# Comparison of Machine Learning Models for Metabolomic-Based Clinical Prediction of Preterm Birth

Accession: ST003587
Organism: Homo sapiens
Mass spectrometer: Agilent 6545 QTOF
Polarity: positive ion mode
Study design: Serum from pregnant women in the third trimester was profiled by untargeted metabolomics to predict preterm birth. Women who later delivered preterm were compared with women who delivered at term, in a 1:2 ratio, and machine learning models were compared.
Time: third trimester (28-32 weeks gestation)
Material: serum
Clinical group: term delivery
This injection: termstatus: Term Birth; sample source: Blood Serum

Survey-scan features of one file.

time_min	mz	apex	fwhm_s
10.60	380.245	1.0e3	9
10.61	592.378	2.7e3	13
10.62	589.900	8.2e2	12
10.62	473.329	7.7e2	12
10.62	317.207	7.0e2	5
10.63	399.198	1.5e3	4
10.63	361.233	5.8e2	4
10.64	593.381	7.2e2	13
10.65	236.164	2.3e3	3
10.65	590.401	5.6e2	14
10.65	421.231	3.2e3	3
10.65	118.123	8.6e2	170
10.65	399.249	6.8e2	3
10.65	300.090	6.4e2	4
10.65	316.666	5.8e2	3
10.66	199.093	3.5e3	4
10.66	262.143	3.1e3	4
10.66	299.161	8.6e2	4
10.66	296.152	1.3e3	3
10.66	161.096	1.1e3	4
10.66	259.064	6.6e2	4
10.67	464.313	1.0e3	10
10.68	687.438	7.7e2	14
10.69	92.503	6.1e2	106
10.70	283.224	1.4e3	6
10.70	127.073	6.2e2	49
10.70	570.365	3.1e3	13
10.71	693.474	3.3e3	10
10.73	567.887	9.2e2	13
10.73	327.250	8.5e2	10
10.73	503.354	7.6e2	6
10.74	371.275	9.3e2	10
10.75	450.814	1.1e3	12
10.75	571.368	7.6e2	13
10.76	397.197	5.8e2	5
10.77	453.292	4.3e3	11
10.77	421.254	9.1e2	4
10.77	883.594	8.0e2	12
10.78	665.425	9.7e2	13
10.79	335.124	1.3e3	4
10.79	454.295	7.0e2	11
10.81	367.187	1.3e3	6
10.81	567.349	1.0e3	5
10.82	545.874	1.1e3	12
10.82	549.355	8.0e2	13
10.82	665.927	7.1e2	14
10.82	451.316	5.6e2	13
10.84	548.352	3.6e3	12
10.86	409.197	2.7e3	3
10.86	649.448	1.8e3	10
10.86	431.780	1.3e3	13
10.86	70.991	1.3e3	188
10.87	438.286	1.3e3	9
10.87	431.279	3.1e3	12
10.87	650.451	5.9e2	9
10.89	428.801	7.5e2	13
10.89	839.568	1.1e3	10
10.91	314.305	9.8e2	4
10.91	269.246	6.3e2	5
10.91	643.412	1.3e3	14
10.91	518.367	5.8e2	3
10.92	527.342	7.2e2	12
10.92	524.363	6.1e2	16
10.93	339.157	1.7e3	4
10.93	432.280	5.6e2	12
10.94	579.291	1.4e3	4
10.94	526.339	3.5e3	13
10.94	279.158	2.4e3	4
10.94	523.861	1.2e3	13
10.95	149.024	2.5e3	5
10.95	324.216	2.2e3	4
10.96	409.197	3.1e3	5
10.96	124.964	8.1e2	139
10.96	411.092	1.2e3	3
10.99	618.921	6.2e2	15
11.00	69.994	3.0e3	211
11.01	354.262	1.5e3	4
11.01	253.143	7.9e2	5
11.03	409.265	1.8e3	12
11.03	621.399	1.7e3	12
11.05	501.848	8.6e2	14
11.05	505.329	6.5e2	11
11.06	795.542	1.2e3	10
11.07	605.422	8.6e2	8
11.08	504.326	3.5e3	13
11.08	327.228	2.1e3	4
11.10	599.887	1.2e3	12
11.12	599.386	1.8e3	13
11.12	186.584	6.3e2	4
11.12	283.224	3.8e3	5
11.13	327.249	8.9e2	5
11.14	596.908	5.7e2	12
11.17	482.313	3.0e3	12
11.19	577.874	1.2e3	13
11.20	361.176	2.4e3	6
11.22	751.516	1.2e3	10
11.22	672.433	6.9e2	12
11.23	479.835	9.0e2	11
11.24	366.206	1.6e3	4
11.24	574.895	5.5e2	15
11.25	577.373	1.9e3	13
11.27	349.176	1.8e3	3
11.28	391.186	1.1e3	10
11.30	167.596	6.7e2	4
11.30	581.364	6.0e2	2
11.31	439.188	3.4e3	4
11.31	211.112	1.5e3	4
11.31	173.132	6.0e2	5
11.31	385.168	1.4e3	4
11.31	190.598	8.6e2	4
11.32	509.307	3.1e3	4
11.33	532.383	9.3e2	4
11.33	321.238	8.7e2	4
11.33	552.882	6.4e2	14
11.34	460.801	1.0e3	11
11.35	555.360	1.9e3	12
11.36	460.300	2.0e3	12
11.36	467.307	1.2e3	9
11.37	457.822	5.8e2	12
11.38	650.420	7.7e2	13
11.40	707.490	9.1e2	9
11.41	650.921	5.8e2	12
11.42	361.176	2.0e3	8
11.43	533.347	1.4e3	14
11.45	313.213	7.6e2	5
11.45	533.848	7.3e2	15
11.45	605.422	5.8e2	7
11.46	327.228	1.9e3	4
11.46	479.260	1.0e3	4
11.47	723.427	2.5e3	3
11.47	201.976	1.3e3	87
11.48	91.504	3.5e3	234
11.48	321.239	9.8e2	3
11.48	561.397	8.4e2	6
11.50	223.988	5.8e2	72
11.50	517.369	7.0e2	6
11.51	325.213	6.2e2	6
11.51	303.230	6.0e2	5
11.53	233.190	1.1e3	3
11.54	438.286	8.7e2	9
11.55	473.343	6.2e2	6
11.56	628.407	7.7e2	16
11.56	429.317	5.9e2	6
11.60	606.393	8.2e2	13
11.61	511.334	1.2e3	12
11.62	512.502	2.1e3	5
11.63	513.505	6.8e2	6
11.66	511.835	7.1e2	10
11.70	311.218	6.7e2	4
11.71	433.291	8.0e2	3
11.72	493.276	6.9e2	3
11.76	297.240	2.5e3	4
11.76	341.265	7.3e2	5
11.77	111.117	8.3e2	3
11.77	584.380	7.6e2	13
11.78	199.169	1.0e3	4
11.78	489.320	1.0e3	11
11.78	332.279	8.8e2	5
11.78	481.348	1.0e3	3
11.83	465.355	9.0e2	3
11.84	359.151	7.0e2	4
11.85	496.328	8.7e2	10
11.87	507.364	6.3e2	11
11.89	562.367	7.0e2	13
11.90	103.955	2.5e3	90
11.92	146.980	3.8e3	93
11.92	467.307	6.1e2	9
11.93	335.150	1.2e3	4
11.93	473.286	5.9e2	4
11.95	466.533	1.3e3	6
11.97	467.371	6.3e2	7
11.99	311.255	1.9e3	8
11.99	355.281	9.5e2	9
12.01	540.534	3.2e3	6
12.02	512.429	7.5e2	6
12.03	509.380	4.2e3	3
12.03	531.363	1.5e3	3
12.03	511.335	1.4e3	3
12.03	533.380	1.7e3	4
12.03	491.368	1.5e3	4
12.03	415.304	6.1e2	2
12.04	459.268	4.4e3	3
12.04	460.362	2.7e3	3
12.04	226.951	2.1e3	3
12.04	90.976	1.2e3	4
12.04	326.161	1.0e3	4
12.04	513.352	8.9e2	4
12.04	327.228	8.6e2	5
12.04	527.255	7.8e2	2
12.04	485.321	7.4e2	4
12.04	557.379	6.5e2	4
12.04	575.410	6.0e2	5
12.04	487.338	1.6e3	4
12.04	158.964	1.4e3	4
12.04	463.338	8.6e2	4
12.04	421.109	8.0e2	3
12.04	555.362	5.5e2	4
12.05	535.395	6.9e2	3
12.05	461.322	1.1e3	5
12.06	507.364	1.0e3	5
12.06	537.340	7.7e2	4
12.07	485.111	2.0e3	3
12.07	507.293	8.6e2	5
12.08	475.338	1.2e3	6
12.10	487.355	6.5e2	6
12.12	443.333	6.2e2	6
12.18	105.953	1.0e3	59
12.20	329.247	2.0e3	3
12.20	373.210	2.1e3	4
12.21	441.202	1.7e3	4
12.23	509.379	1.5e3	4
12.24	314.268	2.1e3	4
12.24	111.020	8.1e2	44
12.25	123.092	1.3e3	244
12.25	352.177	3.2e3	5
12.25	311.150	1.3e3	5
12.29	525.349	6.3e2	9
12.29	85.941	7.6e2	15
12.30	115.964	8.6e2	21
12.30	114.956	6.8e2	9
12.31	100.957	1.2e3	16
12.31	101.964	5.7e2	16
12.32	99.969	1.5e3	9
12.32	139.987	1.1e3	15
12.32	124.087	1.3e3	87
12.32	145.955	1.2e3	9
12.32	520.580	8.3e2	9
12.35	365.160	7.8e2	5
12.35	513.353	5.7e2	5
12.35	487.338	9.9e2	5
12.35	539.369	7.3e2	5
12.36	305.247	4.1e3	4
12.36	140.068	1.1e3	4
12.36	417.198	6.7e2	4
12.36	349.210	1.7e3	4
12.36	557.379	9.5e2	4
12.37	535.396	3.8e3	5
12.37	508.580	7.2e2	8
12.37	429.153	1.1e3	5
12.37	485.322	7.9e2	4
12.40	576.331	6.3e2	4
12.40	558.471	5.7e2	5
12.41	381.204	1.4e3	5
12.42	98.962	3.1e3	15
12.43	143.959	3.2e3	15
12.43	140.995	1.1e3	7
12.43	126.967	8.0e2	6
12.44	186.981	2.2e3	14
12.44	637.303	1.0e3	3
12.44	654.330	5.7e2	3
12.47	525.316	5.8e2	3
12.47	727.273	4.0e3	2
12.47	507.364	1.2e3	4
12.47	568.565	7.6e2	9
12.47	537.406	6.4e2	4
12.48	303.153	1.6e3	3
12.48	515.369	1.4e3	4
12.48	533.379	7.9e2	5
12.48	539.368	7.4e2	4
12.48	475.338	6.9e2	3
12.48	581.377	6.9e2	3
12.48	529.346	6.3e2	3
12.48	489.354	4.3e3	5
12.48	559.395	3.0e3	3
12.48	513.353	2.9e3	3
12.48	485.320	2.4e3	3
12.48	561.411	1.9e3	5
12.48	461.323	1.8e3	3
12.48	140.068	1.7e3	5
12.48	511.335	1.6e3	4
12.48	437.192	1.3e3	8
12.48	90.976	1.1e3	4
12.48	491.369	1.1e3	4
12.48	281.246	1.1e3	5
12.48	517.385	8.6e2	6
12.48	541.384	7.4e2	5
12.48	507.303	6.8e2	4
12.48	707.375	6.5e2	3
12.48	441.295	6.3e2	3
12.48	467.309	6.3e2	4
12.48	537.349	6.1e2	4
12.48	393.198	6.1e2	2
12.49	405.153	1.4e3	7
12.49	341.160	7.8e2	6
12.49	579.360	7.6e2	3
12.49	325.210	5.5e2	4
12.50	531.362	4.1e3	2
12.50	635.484	6.3e2	4
12.51	487.338	4.0e3	6
12.51	553.343	9.4e2	3
12.51	562.414	6.0e2	5
12.51	487.399	6.9e2	3
12.52	532.456	9.3e2	3
12.53	486.414	6.4e2	8
12.55	381.203	6.7e2	4
12.55	512.429	5.5e2	9
12.56	510.414	9.9e2	3
12.56	609.230	5.9e2	4
12.57	477.354	1.2e3	3
12.60	85.941	6.3e2	20
12.61	99.969	1.7e3	12
12.61	535.396	4.0e3	3
12.62	548.611	7.8e2	13
12.62	281.247	6.7e2	4
12.63	350.212	1.2e3	4
12.64	243.884	1.0e3	10
12.67	284.910	6.6e2	13
12.68	536.611	8.6e2	11
12.72	487.338	1.2e3	4
12.73	363.182	3.6e3	3
12.74	541.385	5.6e2	6
12.74	409.327	5.5e2	3
12.76	535.325	5.6e2	4
12.85	551.631	4.0e3	12
12.86	463.338	6.5e2	3
12.89	552.634	7.2e2	13
12.89	521.418	1.9e3	6
12.94	582.205	7.8e2	2
12.94	584.487	1.5e3	6
12.95	559.130	5.9e2	2
12.96	583.393	4.1e3	3
12.96	537.412	3.4e3	3
12.96	513.352	3.3e3	3
12.96	605.375	9.4e2	3
12.97	559.394	1.7e3	3
12.97	158.964	1.6e3	6
12.97	541.384	1.3e3	4
12.97	511.335	1.0e3	4
12.97	140.068	9.8e2	6
12.97	489.354	3.0e3	4
12.97	537.351	1.1e3	3
12.97	493.325	9.4e2	4
12.98	586.503	3.5e3	4
12.98	226.951	2.4e3	6
12.98	90.976	1.4e3	3
12.98	543.400	8.2e2	5
12.98	515.369	3.3e3	4
12.98	437.192	1.3e3	6
12.98	539.367	7.9e2	4
12.98	675.377	7.0e2	3
12.99	397.215	1.3e3	7
13.00	517.384	9.7e2	5
13.01	395.219	3.8e3	7
13.06	186.981	1.2e3	5
13.06	469.387	7.8e2	5
13.07	143.959	1.5e3	5
13.07	98.962	1.4e3	5
13.08	515.449	6.9e2	9
13.10	406.328	2.1e3	8
13.10	489.353	1.0e3	4
13.11	140.068	9.4e2	5
13.11	615.458	8.3e2	4
13.11	557.378	7.2e2	4
13.12	513.351	3.6e3	3
13.12	535.396	2.7e3	3
13.12	339.181	1.3e3	7
13.12	535.333	9.4e2	3
13.13	380.208	4.0e3	7
13.13	607.391	2.2e3	2
13.13	589.442	8.0e2	4
13.13	558.471	9.5e2	3
13.13	617.473	7.0e2	4
13.14	586.502	2.2e3	4
13.14	514.445	2.2e3	9
13.14	243.941	1.2e3	94
13.14	407.168	6.1e2	7
13.14	381.212	7.7e2	6
13.15	382.204	1.3e3	7
13.19	517.384	9.9e2	5
13.20	460.268	1.0e3	28
13.55	515.369	5.9e2	4
13.66	146.980	3.9e3	94
13.73	105.953	1.0e3	84
13.83	365.135	1.4e3	95
13.92	107.966	1.2e3	96
14.08	519.401	3.0e3	4
14.08	617.474	1.8e3	5
14.08	542.476	1.7e3	3
14.08	382.224	6.9e2	4
14.17	286.906	7.3e2	27
14.19	494.564	5.8e2	72
14.19	243.884	2.6e3	62
14.21	103.955	2.6e3	87
14.26	284.910	1.8e3	26
14.30	245.879	9.7e2	68
14.37	585.269	1.8e3	5
14.39	413.265	6.4e2	5
14.48	393.296	1.0e3	4
14.53	388.210	6.6e2	14
14.53	629.233	2.7e3	5
14.53	714.210	5.6e2	3
14.54	608.254	9.3e2	6
14.54	606.239	6.0e2	5
14.56	607.251	3.3e3	6
14.56	603.220	2.5e3	4
14.56	605.235	1.5e3	4
14.57	867.369	1.2e3	4
14.57	285.121	2.3e3	6
14.57	306.097	6.8e2	6
14.57	645.254	6.4e2	5
